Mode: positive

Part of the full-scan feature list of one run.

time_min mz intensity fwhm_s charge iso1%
17.24 413.269 5.0e1 12 - -
17.24 605.586 5.0e1 9 - -
17.24 656.614 3.7e1 5 - -
17.24 420.321 2.7e1 8 - -
17.24 571.479 2.2e1 3 - -
17.24 809.865 1.9e1 4 - -
17.24 719.723 1.9e1 4 - -
17.24 170.101 1.4e1 3 - -
17.24 741.706 1.2e1 5 - -
17.25 658.633 4.9e1 11 - -
17.25 621.617 4.8e1 4 - -
17.25 635.638 4.5e1 7 - -
17.25 229.139 4.1e1 9 - -
17.25 702.853 2.4e1 7 - -
17.25 186.152 2.0e1 3 - -
17.25 514.535 1.8e1 8 - -
17.25 741.874 1.6e1 9 - -
17.25 485.353 1.5e1 5 - -
17.25 742.708 1.4e1 2 - -
17.26 588.550 5.1e1 19 - -
17.26 399.315 4.7e1 19 - -
17.26 625.545 1.9e1 7 - -
17.26 484.499 1.5e1 7 - -
17.27 706.726 3.7e1 5 - -
17.27 355.281 2.9e1 6 - -
17.27 698.655 2.5e1 9 - -
17.27 509.496 2.4e1 4 - -
17.27 557.472 2.2e1 6 - -
17.27 236.975 1.8e1 5 - -
17.27 735.768 1.3e1 5 - -
17.27 124.090 1.2e1 8 - -
17.28 690.694 4.4e1 8 - -
17.28 686.657 4.3e1 36 - -
17.28 563.530 3.9e1 19 - -
17.28 549.510 2.5e1 5 - -
17.28 681.720 2.2e1 4 - -
17.28 577.543 3.9e1 6 - -
17.28 561.510 3.7e1 17 - -
17.28 597.608 3.3e1 9 - -
17.28 326.882 3.0e1 7 - -
17.28 627.573 2.9e1 3 - -
17.28 440.942 1.8e1 5 - -
17.28 331.211 1.6e1 4 - -
17.28 707.484 1.6e1 5 - -
17.29 526.534 5.2e1 21 - -
17.29 609.622 4.9e1 10 - -
17.29 579.558 4.1e1 3 - -
17.29 512.514 3.6e1 7 - -
17.29 510.496 3.5e1 5 - -
17.29 539.528 3.1e1 3 - -
17.29 677.666 3.0e1 4 - -
17.29 654.605 2.8e1 6 - -
17.29 701.683 2.5e1 4 - -
17.29 508.933 1.5e1 9 - -
17.30 704.701 4.6e1 16 - -
17.30 575.411 3.7e1 5 - -
17.30 549.524 3.6e1 5 - -
17.30 600.557 3.4e1 4 - -
17.30 647.634 3.3e1 5 - -
17.30 634.875 2.6e1 15 - -
17.30 684.653 2.6e1 6 - -
17.30 515.349 1.8e1 4 - -
17.30 544.483 1.4e1 2 - -
17.31 639.662 3.7e1 7 - -
17.31 486.503 1.2e1 4 - -
17.32 487.359 4.4e1 7 - -
17.32 520.489 3.1e1 15 - -
17.32 694.728 2.6e1 8 - -
17.32 605.906 2.2e1 5 - -
17.32 257.137 1.9e1 6 - -
17.32 611.513 1.9e1 5 - -
17.32 624.475 1.5e1 4 - -
17.33 623.628 5.1e1 14 - -
17.33 560.510 4.4e1 12 - -
17.33 588.543 4.4e1 4 - -
17.33 614.563 4.3e1 7 - -
17.33 551.535 4.1e1 13 - -
17.33 586.536 3.8e1 7 - -
17.33 585.509 2.4e1 7 - -
17.33 643.602 1.8e1 4 - -
17.33 462.856 1.8e1 6 - -
17.33 809.872 1.3e1 4 - -
17.34 589.543 3.9e1 19 - -
17.34 633.611 3.8e1 3 - -
17.34 102.128 3.5e1 25 - -
17.34 304.976 3.4e1 12 - -
17.34 556.585 2.8e1 5 - -
17.34 559.491 2.6e1 5 - -
17.34 521.489 2.2e1 6 - -
17.34 699.643 1.7e1 4 - -
17.34 697.641 1.7e1 3 - -
17.34 707.727 1.7e1 6 - -
17.34 705.846 1.0e1 6 - -
17.34 611.636 3.7e1 5 - -
17.34 587.530 3.6e1 14 - -
17.34 558.499 3.2e1 6 - -
17.34 509.488 2.0e1 5 - -
17.34 480.455 1.7e1 6 - -
17.34 500.522 1.6e1 8 - -
17.35 413.261 4.1e1 5 - -
17.35 631.594 3.2e1 4 - -
17.35 518.465 2.3e1 13 - -
17.35 457.316 1.7e1 7 - -
17.35 740.702 1.5e1 6 - -
17.35 304.299 1.3e1 5 - -
17.36 591.567 4.1e1 28 - -
17.36 612.640 2.9e1 3 - -
17.36 572.507 2.9e1 3 - -
17.36 734.788 2.7e1 7 - -
17.36 741.877 2.3e1 8 - -
17.36 236.983 1.9e1 3 - -
17.36 545.472 1.8e1 4 - -
17.36 259.154 1.5e1 5 - -
17.36 485.351 1.4e1 5 - -
17.37 595.589 3.9e1 6 - -
17.37 427.290 2.5e1 5 - -
17.37 673.889 2.4e1 27 - -
17.37 717.701 2.4e1 6 - -
17.37 584.502 2.3e1 10 - -
17.37 659.628 2.3e1 6 - -
17.37 217.105 2.1e1 5 - -
17.37 712.893 1.5e1 5 - -
17.37 391.292 1.4e1 4 - -
17.38 548.518 4.8e1 19 - -
17.38 455.312 4.3e1 9 - -
17.38 598.616 3.9e1 13 - -
17.38 566.892 3.6e1 10 - -
17.38 702.863 2.3e1 8 - -
17.38 773.826 2.2e1 6 - -
17.38 495.471 1.5e1 6 - -
17.38 147.931 1.4e1 6 - -
17.38 149.933 1.0e1 5 - -
17.39 617.595 3.9e1 6 - -
17.39 215.124 3.0e1 4 - -
17.39 718.714 2.9e1 5 - -
17.39 494.467 2.7e1 10 - -
17.39 545.484 2.5e1 4 - -
17.39 468.455 1.5e1 11 - -
17.39 421.333 4.5e1 5 - -
17.39 510.501 4.3e1 17 - -
17.39 823.549 3.5e1 10 - -
17.39 575.417 3.0e1 7 - -
17.39 546.502 3.0e1 5 - -
17.39 1022.657 2.5e1 4 - -
17.39 500.522 1.6e1 8 - -
17.39 339.344 1.3e1 7 - -
17.40 623.440 4.6e1 6 - -
17.40 666.685 4.2e1 3 - -
17.40 686.663 3.9e1 11 1 63
17.40 553.549 3.7e1 8 - -
17.40 619.598 3.6e1 9 - -
17.40 651.656 3.6e1 4 - -
17.40 700.677 3.2e1 5 - -
17.40 547.499 2.9e1 3 - -
17.40 666.819 2.1e1 5 - -
17.40 515.357 2.0e1 4 - -
17.40 743.718 1.2e1 7 - -
17.40 470.471 1.1e1 5 - -
17.41 273.166 4.8e1 3 - -
17.41 524.516 4.3e1 9 - -
17.41 229.144 4.3e1 10 - -
17.41 600.549 4.1e1 12 - -
17.41 575.533 3.9e1 5 - -
17.41 549.503 3.3e1 5 - -
17.41 698.664 2.8e1 9 - -
17.41 537.520 2.6e1 4 - -
17.42 535.502 3.1e1 21 - -
17.42 506.472 2.9e1 10 - -
17.42 492.462 1.7e1 3 - -
17.42 508.948 1.5e1 4 - -
17.42 243.122 9.9e0 5 - -
17.43 623.631 4.8e1 10 - -
17.43 401.939 3.7e1 20 - -
17.43 182.195 3.4e1 7 - -
17.43 525.522 3.4e1 17 - -
17.43 770.864 2.1e1 5 - -
17.43 643.614 2.0e1 4 - -
17.43 726.685 2.0e1 5 - -
17.43 742.730 1.8e1 9 - -
17.43 533.491 1.7e1 5 - -
17.43 517.448 1.6e1 6 - -
17.43 513.526 1.3e1 4 - -
17.43 527.558 1.3e1 4 - -
17.44 540.548 5.0e1 14 - -
17.44 628.577 4.3e1 13 - -
17.44 670.626 3.7e1 8 - -
17.44 551.541 3.3e1 3 - -
17.44 539.533 3.1e1 13 - -
17.44 712.673 3.0e1 11 - -
17.44 710.672 2.4e1 3 - -
17.44 657.614 2.0e1 19 - -
17.44 521.482 1.9e1 3 - -
17.44 841.787 1.6e1 7 - -
17.45 338.346 4.4e1 5 - -
17.45 601.541 3.3e1 11 - -
17.45 197.975 2.3e1 7 - -
17.45 427.299 1.9e1 8 - -
17.46 678.699 5.0e1 4 - -
17.46 642.594 4.7e1 3 - -
17.46 649.649 4.4e1 11 - -
